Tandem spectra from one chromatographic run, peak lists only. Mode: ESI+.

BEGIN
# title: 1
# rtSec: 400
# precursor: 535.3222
Peak m/z|Int. [%]
133.0859|100
155.0984|66
124.0794|55
221.1373|45
177.1124|44
102.0643|38
199.1241|34
157.0651|32
144.0765|29
240.0991|28
204.1027|23
532.6292|23
243.1540|22
533.1626|21
146.0941|19
168.1040|19
160.0422|18
232.1312|18
END

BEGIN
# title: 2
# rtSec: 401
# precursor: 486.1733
Peak m/z|Int. [%]
133.0848|100
124.0794|79
166.0898|78
177.1111|78
144.0759|56
188.1031|55
157.0651|42
146.0919|37
281.0824|37
232.1271|34
147.0802|34
102.0669|31
482.7904|31
254.1404|29
134.0271|25
449.1916|24
212.0503|24
330.1278|23
END

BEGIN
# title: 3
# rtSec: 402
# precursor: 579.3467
Peak m/z|Int. [%]
133.0849|100
177.1121|70
221.1383|48
155.0985|47
199.1249|36
124.0796|35
102.0662|32
243.1515|25
146.0927|22
265.1653|20
168.1065|11
287.1775|7
309.1891|7
117.0899|7
131.0699|6
166.0892|5
579.3499|5
190.1193|5
END

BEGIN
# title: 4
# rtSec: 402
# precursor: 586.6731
Peak m/z|Int. [%]
133.0851|100
177.1127|57
166.0899|39
144.0762|39
188.1035|35
124.0798|30
221.1387|25
199.1251|21
146.0929|21
210.1161|21
155.0987|21
102.0667|20
232.1288|19
254.1426|14
276.1555|14
243.1501|11
168.1070|9
265.1646|9
END

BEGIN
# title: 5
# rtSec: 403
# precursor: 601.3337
Peak m/z|Int. [%]
133.0853|100
601.3339|82
177.1117|56
144.0762|41
166.0904|40
188.1035|35
155.0981|26
124.0794|26
221.1384|26
232.1294|24
210.1164|22
102.0660|20
254.1428|18
146.0932|18
199.1251|15
265.1644|14
599.6849|11
243.1515|11
END

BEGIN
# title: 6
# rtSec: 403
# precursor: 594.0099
Peak m/z|Int. [%]
133.0851|100
177.1122|72
155.0982|46
221.1385|37
124.0797|33
102.0660|30
199.1253|29
243.1514|22
265.1643|21
146.0934|20
168.1069|10
144.0759|7
134.0880|7
309.1912|7
190.1197|6
166.0899|6
117.0903|5
131.0695|5
END

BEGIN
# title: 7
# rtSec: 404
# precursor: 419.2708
Peak m/z|Int. [%]
149.0223|100
155.0856|54
183.0791|48
100.1112|43
128.1065|40
358.2588|28
294.2415|21
114.0899|21
340.2493|20
416.0981|19
119.0853|18
156.1002|17
157.0647|17
104.0336|14
99.0793|13
199.1806|11
312.2504|11
359.2662|11
END

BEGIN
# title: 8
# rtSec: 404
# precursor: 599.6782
Peak m/z|Int. [%]
133.0853|100
177.1121|71
144.0761|56
188.1036|42
166.0900|42
221.1384|38
155.0987|37
102.0663|32
210.1164|28
124.0798|27
232.1299|27
304.1759|23
199.1240|20
146.0934|20
254.1432|19
265.1637|15
243.1503|14
131.0702|9
END

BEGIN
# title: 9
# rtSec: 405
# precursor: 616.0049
Peak m/z|Int. [%]
133.0854|100
616.0111|63
177.1123|62
166.0902|55
188.1031|47
144.0761|44
210.1161|37
155.0984|31
232.1297|29
221.1379|29
124.0796|27
102.0659|24
146.0930|22
199.1253|22
254.1418|21
243.1507|16
614.3547|15
265.1638|14
END

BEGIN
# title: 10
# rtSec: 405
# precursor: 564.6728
Peak m/z|Int. [%]
133.0858|100
302.0810|86
177.1122|82
287.1248|59
146.0927|52
124.0793|52
102.0659|46
155.0981|43
250.0897|41
160.0427|40
488.5158|40
188.1044|39
265.1638|32
304.1761|29
221.1366|29
212.1326|25
131.0676|25
260.1284|24
END

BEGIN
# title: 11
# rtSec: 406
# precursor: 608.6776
Peak m/z|Int. [%]
304.1752|100
133.0851|26
134.0440|24
177.1122|17
305.1788|16
286.1649|16
155.0982|10
221.1382|10
124.0798|9
102.0661|8
199.1247|8
326.1570|8
146.0930|6
243.1517|5
265.1650|4
287.1706|3
END

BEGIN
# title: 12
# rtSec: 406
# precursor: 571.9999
Peak m/z|Int. [%]
430.0950|100
273.2538|83
270.2064|67
128.0690|61
133.0866|52
177.1128|47
124.0801|40
102.0651|39
326.1589|37
144.0757|33
155.0976|30
304.1750|27
157.0656|26
435.2523|23
199.1246|23
431.0982|22
553.1864|22
160.0424|22
END

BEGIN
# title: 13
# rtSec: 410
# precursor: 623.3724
Peak m/z|Int. [%]
133.0856|100
177.1124|72
155.0984|42
199.1246|41
124.0799|40
221.1380|33
102.0657|24
243.1525|19
146.0931|17
265.1664|13
190.1189|10
309.1898|10
168.1076|8
326.1552|8
111.0718|8
117.0893|7
120.0794|7
166.0917|7
END

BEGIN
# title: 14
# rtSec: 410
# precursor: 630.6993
Peak m/z|Int. [%]
133.0852|100
326.1573|95
177.1121|44
166.0900|36
102.0666|33
188.1020|30
124.0797|28
144.0766|28
146.0932|21
210.1163|16
221.1380|15
155.0970|15
327.1601|15
167.0883|13
145.0746|11
276.1550|11
199.1251|10
243.1496|10
END

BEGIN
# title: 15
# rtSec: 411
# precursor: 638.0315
Peak m/z|Int. [%]
133.0851|100
177.1122|68
155.0984|46
221.1384|38
124.0800|31
146.0932|30
199.1253|30
265.1642|27
243.1520|24
102.0661|20
168.1072|13
131.0701|10
166.0888|9
309.1908|8
190.1206|7
144.0757|7
117.0909|6
287.1768|6
END

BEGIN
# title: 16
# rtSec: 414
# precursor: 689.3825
Peak m/z|Int. [%]
689.3862|100
133.0850|76
177.1120|51
188.1034|36
166.0901|33
144.0766|32
221.1386|23
124.0797|22
210.1155|22
102.0658|22
232.1291|19
276.1549|16
254.1405|14
155.0984|13
687.7338|11
117.0896|10
199.1247|10
146.0922|9
END

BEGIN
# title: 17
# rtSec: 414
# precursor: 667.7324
Peak m/z|Int. [%]
133.0852|100
177.1120|67
155.0988|39
199.1254|38
221.1377|36
124.0795|34
146.0923|29
243.1516|24
102.0662|23
265.1642|21
168.1068|13
190.1194|11
131.0694|11
309.1893|9
287.1753|9
117.0898|8
392.2574|7
212.1327|6
END

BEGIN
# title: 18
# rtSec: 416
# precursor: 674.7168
Peak m/z|Int. [%]
133.0858|100
155.0978|52
177.1124|47
124.0799|39
168.1059|36
188.1031|30
221.1405|29
102.0661|29
199.1242|28
166.0900|26
232.1297|21
412.1359|21
674.7158|21
117.0883|20
101.0025|18
309.1914|18
167.0872|18
255.1387|16
END

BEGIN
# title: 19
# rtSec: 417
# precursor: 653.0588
Peak m/z|Int. [%]
133.0844|100
177.1123|67
124.0798|63
102.0672|56
183.0805|36
155.0980|34
117.0901|34
265.1648|32
221.1381|30
146.0935|28
392.2519|23
210.1165|21
147.0643|18
168.1063|18
346.2018|18
166.0882|14
188.1035|14
217.7588|12
END

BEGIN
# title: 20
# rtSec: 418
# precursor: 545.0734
Peak m/z|Int. [%]
133.0852|100
177.1120|62
124.0799|45
102.0661|44
155.0984|34
221.1382|31
146.0930|30
199.1253|24
243.1513|15
168.1068|14
265.1642|13
144.0762|8
188.1028|7
166.0900|7
117.0897|5
131.0691|5
190.1198|5
309.1904|5
END

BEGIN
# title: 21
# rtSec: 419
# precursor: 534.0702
Peak m/z|Int. [%]
133.0851|100
177.1118|72
124.0795|57
102.0662|52
155.0984|42
221.1379|37
146.0928|35
199.1253|34
168.1066|16
243.1507|16
265.1639|13
117.0893|9
190.1209|8
166.0900|7
111.0720|6
134.0881|6
188.1043|6
178.1158|5
END

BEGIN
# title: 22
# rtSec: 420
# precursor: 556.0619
Peak m/z|Int. [%]
133.0851|100
177.1120|65
124.0798|52
102.0662|45
155.0983|39
221.1381|36
146.0931|34
199.1255|31
243.1516|16
168.1067|16
265.1645|14
166.0894|9
144.0759|9
190.1198|8
188.1030|7
210.1162|6
134.0884|6
556.0604|5
END

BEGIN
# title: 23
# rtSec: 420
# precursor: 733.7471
Peak m/z|Int. [%]
133.0851|100
177.1109|51
733.7461|42
221.1379|36
124.0798|34
166.0890|32
155.0980|24
232.1301|20
188.1033|19
144.0755|18
265.1636|18
210.1155|16
254.1414|14
425.1923|13
102.0665|12
146.0928|12
309.1915|11
243.1513|11
END

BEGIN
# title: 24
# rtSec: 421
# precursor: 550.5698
Peak m/z|Int. [%]
133.0849|100
124.0796|57
177.1120|52
102.0659|40
155.0986|34
146.0926|26
221.1384|26
199.1243|24
166.0899|18
144.0763|18
168.1059|15
188.1023|15
265.1648|12
243.1512|11
232.1296|10
210.1158|8
254.1425|8
131.0697|7
END

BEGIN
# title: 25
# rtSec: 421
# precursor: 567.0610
Peak m/z|Int. [%]
133.0851|100
177.1120|66
124.0798|51
102.0661|41
155.0983|41
221.1381|33
146.0929|30
199.1250|27
168.1068|17
265.1644|16
243.1518|15
166.0900|10
190.1202|8
144.0763|7
309.1901|6
131.0695|6
188.1030|5
117.0899|5
END

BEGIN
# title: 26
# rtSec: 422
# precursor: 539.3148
Peak m/z|Int. [%]
133.0852|100
124.0795|63
177.1117|59
102.0664|42
188.1026|28
282.1673|22
146.0931|21
166.0880|19
221.1382|19
168.1072|18
155.0984|18
240.1027|17
199.1252|15
117.0905|13
247.1813|13
144.0754|12
243.1502|10
281.0793|10
END

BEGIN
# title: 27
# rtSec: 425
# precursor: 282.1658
Peak m/z|Int. [%]
192.0929|100
220.0871|96
191.0856|72
203.0835|38
221.0909|26
202.0786|25
272.0322|19
238.0864|17
107.0854|14
205.1010|13
128.0690|13
193.0962|13
204.0912|12
127.0542|12
142.0418|10
173.0589|10
117.0696|9
99.0073|9
END

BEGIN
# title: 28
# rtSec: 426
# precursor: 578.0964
Peak m/z|Int. [%]
133.0852|100
177.1117|68
124.0796|47
221.1382|41
102.0662|38
155.0983|38
199.1249|36
146.0927|32
168.1068|19
265.1636|18
243.1517|17
190.1198|11
188.1038|10
284.0926|9
117.0897|9
144.0766|8
309.1903|8
166.0894|7
END

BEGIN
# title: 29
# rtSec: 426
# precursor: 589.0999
Peak m/z|Int. [%]
133.0851|100
177.1122|67
102.0663|45
124.0798|42
155.0983|41
221.1382|35
199.1252|31
146.0930|29
243.1508|20
265.1645|16
168.1065|15
166.0895|10
190.1201|8
309.1900|7
232.1289|7
131.0692|7
134.0883|6
188.1023|6
END

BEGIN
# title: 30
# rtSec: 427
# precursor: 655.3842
Peak m/z|Int. [%]
133.0850|100
166.0895|46
124.0797|45
177.1123|42
339.1891|39
144.0770|34
102.0656|33
188.1027|31
146.0930|19
622.0944|17
210.1155|15
232.1292|15
221.1364|12
621.8422|12
254.1409|11
340.1910|11
131.0687|11
155.0984|9
END

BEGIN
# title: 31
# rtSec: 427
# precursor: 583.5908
Peak m/z|Int. [%]
133.0849|100
177.1124|70
102.0662|54
124.0800|49
155.0988|41
146.0932|37
221.1376|31
168.1064|27
144.0763|26
166.0898|21
199.1241|20
232.1295|17
284.0914|16
188.1030|15
210.1147|15
581.8122|15
265.1624|12
309.1868|11
END

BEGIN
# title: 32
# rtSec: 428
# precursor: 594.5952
Peak m/z|Int. [%]
133.0849|100
177.1121|65
124.0791|44
155.0981|42
221.1380|34
102.0658|32
199.1248|29
146.0929|26
144.0768|21
168.1063|18
188.1027|17
243.1502|16
232.1288|15
166.0899|15
265.1634|12
190.1200|11
309.1916|10
210.1151|9
END

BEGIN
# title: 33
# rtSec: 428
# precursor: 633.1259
Peak m/z|Int. [%]
133.0850|100
177.1119|69
124.0796|50
221.1379|37
155.0985|36
102.0662|34
146.0929|32
199.1251|27
243.1509|20
168.1069|17
265.1641|16
166.0897|14
188.1031|13
144.0759|13
210.1164|9
190.1200|8
117.0901|8
232.1294|8
END

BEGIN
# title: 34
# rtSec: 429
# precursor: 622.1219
Peak m/z|Int. [%]
133.0852|100
177.1117|66
124.0794|42
155.0983|37
102.0660|34
221.1380|34
146.0927|32
199.1251|27
243.1512|19
265.1644|16
168.1071|14
309.1901|9
166.0901|8
117.0902|7
190.1193|7
134.0885|7
188.1021|7
144.0758|7
END

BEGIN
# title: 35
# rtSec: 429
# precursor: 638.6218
Peak m/z|Int. [%]
133.0850|100
177.1124|59
124.0795|38
221.1379|35
102.0659|33
155.0983|32
146.0928|28
166.0903|26
199.1250|25
144.0760|23
188.1033|21
243.1506|17
232.1292|16
210.1158|15
168.1069|14
254.1422|14
265.1643|14
190.1202|9
END

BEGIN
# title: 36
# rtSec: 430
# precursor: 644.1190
Peak m/z|Int. [%]
133.0850|100
177.1121|61
124.0797|44
221.1385|34
102.0661|32
155.0983|32
146.0931|28
199.1251|25
243.1510|15
168.1069|15
265.1645|14
166.0898|10
188.1028|10
144.0759|9
644.1108|8
210.1161|8
190.1205|8
117.0899|8
END

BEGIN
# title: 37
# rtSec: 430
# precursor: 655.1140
Peak m/z|Int. [%]
133.0852|100
177.1122|65
124.0796|39
221.1382|35
155.0985|33
102.0662|30
146.0929|29
199.1250|23
655.1177|17
166.0898|17
265.1642|17
168.1069|16
243.1512|14
188.1033|13
144.0760|12
210.1161|9
117.0901|9
254.1421|9
END

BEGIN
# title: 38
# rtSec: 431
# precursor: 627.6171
Peak m/z|Int. [%]
133.0848|100
177.1123|84
102.0663|49
124.0796|47
221.1383|45
146.0927|40
199.1245|36
155.0993|27
188.1031|21
265.1650|21
168.1070|20
625.3546|19
166.0905|15
190.1201|15
625.6913|14
210.1152|14
144.0759|14
117.0899|13
END

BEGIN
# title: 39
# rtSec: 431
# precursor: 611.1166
Peak m/z|Int. [%]
133.0846|100
177.1117|61
221.1380|43
102.0664|35
146.0928|31
124.0797|30
168.1061|28
144.0758|22
243.1497|20
199.1243|19
117.0893|17
155.0983|16
188.1038|16
265.1650|13
166.0901|10
309.1906|10
178.1145|10
339.1892|10
END

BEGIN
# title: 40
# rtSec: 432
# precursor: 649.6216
Peak m/z|Int. [%]
133.0853|100
177.1120|69
124.0797|47
155.0984|38
102.0661|35
221.1388|33
146.0929|30
166.0896|25
199.1248|21
144.0756|18
188.1027|18
168.1065|16
243.1506|15
265.1649|14
210.1158|12
117.0902|11
232.1293|11
190.1197|10
END

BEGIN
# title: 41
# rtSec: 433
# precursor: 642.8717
Peak m/z|Int. [%]
133.0854|100
177.1120|82
102.0664|43
124.0799|42
146.0929|40
155.0986|37
221.1388|35
199.1252|26
243.1506|25
265.1631|21
168.1064|20
166.0891|13
144.0757|13
212.1336|13
565.0709|12
210.1156|12
117.0894|11
190.1199|10
END

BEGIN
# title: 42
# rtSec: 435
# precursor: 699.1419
Peak m/z|Int. [%]
133.0851|100
177.1120|76
124.0797|41
221.1384|32
102.0663|30
155.0983|29
146.0934|26
199.1251|24
699.1434|24
166.0897|22
144.0763|20
188.1029|20
265.1640|17
168.1065|17
232.1296|15
243.1514|15
210.1161|14
117.0897|10
END

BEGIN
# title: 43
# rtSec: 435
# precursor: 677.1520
Peak m/z|Int. [%]
133.0848|100
177.1121|62
221.1377|44
124.0797|43
155.0985|37
146.0931|32
199.1252|32
102.0661|30
243.1511|17
265.1644|16
168.1073|15
166.0898|13
188.1031|10
309.1908|10
144.0762|9
190.1201|9
117.0897|8
232.1284|8
END

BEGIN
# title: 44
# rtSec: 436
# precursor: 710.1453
Peak m/z|Int. [%]
133.0851|100
177.1120|65
124.0796|41
221.1381|35
102.0662|31
155.0983|29
146.0931|27
199.1255|21
188.1026|21
710.1503|21
144.0766|16
166.0900|16
265.1651|15
168.1070|15
243.1512|15
210.1167|15
117.0902|13
232.1292|13
END

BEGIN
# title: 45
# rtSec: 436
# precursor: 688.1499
Peak m/z|Int. [%]
133.0852|100
177.1122|68
221.1383|42
124.0797|36
155.0987|35
102.0663|32
146.0934|26
199.1247|24
243.1503|22
168.1065|19
265.1636|15
144.0768|12
210.1160|11
166.0902|10
117.0905|9
188.1026|9
190.1203|9
131.0690|7
END

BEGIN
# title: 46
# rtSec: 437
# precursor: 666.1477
Peak m/z|Int. [%]
133.0848|100
177.1118|62
124.0797|36
102.0665|35
146.0931|30
265.1638|22
166.0897|21
199.1261|21
144.0755|20
221.1381|18
168.1062|16
155.0980|15
243.1514|15
348.2184|15
117.0897|14
188.1023|14
232.1299|12
254.1416|12
END

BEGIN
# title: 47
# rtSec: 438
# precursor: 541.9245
Peak m/z|Int. [%]
133.0852|100
124.0793|65
177.1117|64
102.0659|50
166.0898|38
155.0985|31
199.1246|27
188.1033|26
144.0761|26
221.1383|23
146.0929|23
210.1170|21
232.1276|15
265.1653|15
168.1069|14
243.1500|13
190.1196|10
117.0893|9
END

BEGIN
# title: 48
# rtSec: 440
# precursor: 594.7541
Peak m/z|Int. [%]
133.0850|100
177.1122|68
124.0796|55
102.0660|46
146.0928|40
155.0984|36
221.1384|32
199.1249|25
168.1066|18
265.1645|13
144.0763|13
243.1511|13
166.0898|12
188.1030|10
190.1199|9
210.1162|7
232.1300|7
309.1908|7
END

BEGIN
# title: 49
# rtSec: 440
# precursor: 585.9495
Peak m/z|Int. [%]
133.0851|100
177.1120|61
124.0794|55
102.0660|44
155.0981|37
146.0929|36
221.1382|33
199.1250|28
168.1064|21
265.1640|16
243.1512|15
166.0894|11
190.1194|10
188.1028|10
144.0764|8
117.0896|6
309.1909|6
131.0700|5
END

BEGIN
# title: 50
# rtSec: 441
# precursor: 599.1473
Peak m/z|Int. [%]
133.0850|100
177.1119|64
124.0795|61
102.0662|46
146.0931|38
155.0984|37
221.1381|29
199.1252|24
168.1066|18
243.1510|14
265.1642|12
166.0898|10
144.0765|10
188.1031|9
190.1201|9
117.0899|7
309.1901|6
131.0694|5
END

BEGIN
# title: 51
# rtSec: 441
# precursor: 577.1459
Peak m/z|Int. [%]
133.0852|100
124.0794|64
177.1122|60
146.0931|45
102.0661|43
221.1383|31
155.0982|31
199.1250|25
168.1065|17
157.0640|17
265.1636|16
243.1508|14
166.0895|13
188.1036|12
405.0774|12
190.1193|10
144.0765|8
230.0024|8
END

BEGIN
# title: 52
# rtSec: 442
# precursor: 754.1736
Peak m/z|Int. [%]
133.0850|100
177.1123|63
124.0797|46
146.0927|33
102.0663|28
221.1385|26
199.1256|25
243.1508|24
155.0979|20
188.1033|19
309.1896|16
754.1764|16
157.0636|15
265.1647|14
168.1070|14
166.0900|14
144.0766|12
117.0903|11
END

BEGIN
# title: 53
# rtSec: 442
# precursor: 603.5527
Peak m/z|Int. [%]
133.0850|100
177.1120|61
124.0797|55
102.0662|42
146.0930|40
155.0985|37
221.1384|32
199.1250|28
168.1066|21
265.1643|16
243.1508|14
190.1198|11
166.0902|11
188.1033|9
117.0898|9
144.0756|9
131.0693|7
309.1901|6
END

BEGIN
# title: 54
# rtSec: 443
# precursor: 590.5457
Peak m/z|Int. [%]
133.0851|100
177.1124|65
124.0797|64
102.0661|47
155.0982|39
146.0926|38
221.1382|33
199.1252|32
168.1066|24
166.0899|18
144.0765|17
188.1023|16
265.1649|15
243.1511|14
210.1158|13
190.1204|10
232.1283|9
157.0642|9
END

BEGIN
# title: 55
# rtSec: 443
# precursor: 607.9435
Peak m/z|Int. [%]
133.0851|100
177.1121|68
124.0798|57
102.0665|41
146.0930|40
155.0982|35
221.1384|31
199.1249|24
168.1066|20
243.1516|16
265.1649|15
166.0896|12
190.1194|10
144.0755|9
188.1037|8
117.0899|7
131.0696|6
175.0959|6
END

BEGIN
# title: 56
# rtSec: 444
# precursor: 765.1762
Peak m/z|Int. [%]
133.0853|100
177.1123|55
146.0936|31
124.0801|28
102.0660|26
221.1386|26
155.0987|23
199.1249|19
243.1511|13
144.0768|13
168.1068|12
117.0904|11
265.1626|9
210.1169|8
166.0899|8
254.1422|8
212.1326|7
131.0697|7
END

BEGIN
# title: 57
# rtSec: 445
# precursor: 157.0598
Peak m/z|Int. [%]
128.0611|100
155.0598|20
129.0674|18
127.0530|16
115.0528|5
102.0450|5
126.0453|4
END

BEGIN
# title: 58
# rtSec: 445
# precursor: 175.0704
Peak m/z|Int. [%]
128.0611|100
129.0680|36
155.0597|19
127.0532|14
115.0531|13
117.0687|11
157.0644|9
107.0477|4
130.0720|3
END

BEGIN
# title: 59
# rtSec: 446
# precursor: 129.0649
Peak m/z|Int. [%]
102.0461|100
103.0530|76
129.0663|72
127.0529|57
105.0425|20
115.0528|19
120.9645|11
126.0595|11
117.0303|9
126.0464|8
106.0478|7
112.9549|7
112.0033|6
117.9790|6
116.0587|5
111.0591|4
END

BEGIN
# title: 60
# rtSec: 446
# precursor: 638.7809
Peak m/z|Int. [%]
133.0851|100
177.1120|68
124.0796|48
221.1385|34
102.0661|33
155.0984|31
146.0930|28
199.1254|26
168.1069|21
265.1641|16
166.0902|15
188.1030|14
144.0768|13
243.1508|12
117.0903|10
190.1194|10
210.1158|9
232.1291|7
END

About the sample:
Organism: Photorhabdus or Xenorhabdus
MS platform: impact
Preparation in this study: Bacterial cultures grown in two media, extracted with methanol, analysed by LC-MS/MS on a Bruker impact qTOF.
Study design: A screen of 114 Photorhabdus and Xenorhabdus strains from Thailand, each extracted with methanol after growth in two different media. The aim is to profile the secondary metabolites of the strains.
This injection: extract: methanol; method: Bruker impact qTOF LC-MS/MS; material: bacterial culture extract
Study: PhotoXeno Thai screen
Tags: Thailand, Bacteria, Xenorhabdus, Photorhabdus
